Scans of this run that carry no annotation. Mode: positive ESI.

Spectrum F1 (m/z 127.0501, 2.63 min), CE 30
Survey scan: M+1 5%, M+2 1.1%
73.5702 100
65.5188 90
52.8904 89
69.7733 88

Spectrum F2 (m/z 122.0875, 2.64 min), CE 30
86.3768 100
103.0278 91
90.3998 82

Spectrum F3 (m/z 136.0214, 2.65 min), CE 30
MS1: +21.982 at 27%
136.0214 100
69.6349 79
97.4245 73
74.0363 40
109.5882 40
50.9928 38
96.6188 37
61.5113 35
99.5544 34
97.1790 33

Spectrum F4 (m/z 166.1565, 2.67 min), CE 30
120.0806 100
121.0841 5
103.0541 4
131.0490 3

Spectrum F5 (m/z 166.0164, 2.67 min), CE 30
120.0806 100
103.0541 3
131.0490 3

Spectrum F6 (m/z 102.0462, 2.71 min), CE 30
53.3630 100
70.2148 98
56.0591 91

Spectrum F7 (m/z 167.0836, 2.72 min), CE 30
121.0842 100
120.0808 16
132.0525 4
104.0575 4

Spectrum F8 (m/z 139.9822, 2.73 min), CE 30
116.9660 100
139.9821 82
69.3522 38
97.4219 29
132.4057 20

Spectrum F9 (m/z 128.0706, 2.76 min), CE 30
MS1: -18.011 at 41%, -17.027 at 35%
112.1606 100

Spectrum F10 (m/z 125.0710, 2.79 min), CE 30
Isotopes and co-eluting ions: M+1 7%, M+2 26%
84.5830 100
62.9071 94
72.9856 84

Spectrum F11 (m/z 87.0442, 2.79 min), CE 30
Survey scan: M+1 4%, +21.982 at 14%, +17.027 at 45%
70.0656 100
87.0442 19
71.0495 11
53.0392 8
59.0498 7

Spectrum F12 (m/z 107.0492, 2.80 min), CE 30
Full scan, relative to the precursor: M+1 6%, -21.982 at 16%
70.0104 100
67.2397 81
69.8237 76
95.3566 72
77.9339 72
57.6685 69
58.9662 66
51.6210 64
53.8288 64

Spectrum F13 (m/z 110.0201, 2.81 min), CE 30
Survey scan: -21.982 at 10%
68.8513 100
68.8545 98
97.4222 65
52.6636 46
83.1686 44
97.2925 42
54.2884 40

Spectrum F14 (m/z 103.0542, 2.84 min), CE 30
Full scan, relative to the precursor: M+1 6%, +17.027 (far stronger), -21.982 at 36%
81.4523 100

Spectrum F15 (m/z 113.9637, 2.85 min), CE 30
68.8585 100
97.4215 77
68.8618 52
97.4269 51
104.1838 44
87.0053 43
82.5094 41
63.6183 38
54.7713 37

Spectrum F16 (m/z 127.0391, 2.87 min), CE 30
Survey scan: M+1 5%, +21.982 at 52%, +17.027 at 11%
70.0950 100
81.7117 88
76.3251 74
100.7910 73
110.0871 71

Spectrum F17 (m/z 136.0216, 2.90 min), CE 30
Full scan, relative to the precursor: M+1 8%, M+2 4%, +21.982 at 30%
69.1203 100
136.0209 81
97.4231 61
73.0469 47
50.6608 47
60.0964 42

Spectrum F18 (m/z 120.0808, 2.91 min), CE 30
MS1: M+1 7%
67.5212 100

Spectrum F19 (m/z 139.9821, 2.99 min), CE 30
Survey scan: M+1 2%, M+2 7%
116.9657 100
139.9822 64
70.6192 18
62.3064 15
63.8237 15
50.4774 15
54.3269 14
50.8611 14
89.6559 14
73.4707 13

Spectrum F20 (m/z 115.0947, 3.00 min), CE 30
70.0011 100
97.4231 90

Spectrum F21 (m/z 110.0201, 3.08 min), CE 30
70.3127 100
59.5063 91
55.7794 85
92.6717 73
79.0962 70

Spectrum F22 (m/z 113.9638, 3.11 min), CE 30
97.4243 100
68.8603 93
61.9262 50
79.6340 47
52.7318 46
78.2487 46

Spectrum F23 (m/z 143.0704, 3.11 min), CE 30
86.0966 100
85.0287 57
69.0704 34
57.0343 31
75.0556 30

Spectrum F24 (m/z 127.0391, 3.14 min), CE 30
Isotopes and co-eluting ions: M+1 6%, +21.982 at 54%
70.4867 100
85.1511 69

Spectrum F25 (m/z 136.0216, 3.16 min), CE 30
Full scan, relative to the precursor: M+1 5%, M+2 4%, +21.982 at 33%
136.0211 100
64.5004 45
55.4815 44
53.6343 44
107.7928 43
50.2136 42

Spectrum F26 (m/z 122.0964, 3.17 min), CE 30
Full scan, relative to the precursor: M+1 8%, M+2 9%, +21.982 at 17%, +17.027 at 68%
121.0868 100

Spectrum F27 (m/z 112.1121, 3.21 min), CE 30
68.6576 100
97.4217 73
80.1528 32
52.1634 31
80.1476 31
100.0560 29
60.4142 29
85.5985 28
52.1586 28
67.1564 27

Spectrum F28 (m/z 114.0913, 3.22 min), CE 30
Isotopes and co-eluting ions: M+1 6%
97.1173 100

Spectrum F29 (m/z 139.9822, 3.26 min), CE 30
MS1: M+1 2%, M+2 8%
116.9659 100
139.9823 42
64.9133 17
116.9166 13

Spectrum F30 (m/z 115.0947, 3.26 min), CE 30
62.7084 100
62.5513 98
66.1059 97
80.5333 91
68.0107 90

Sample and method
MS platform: Thermo Scientific Q Exactive Plus
Accession: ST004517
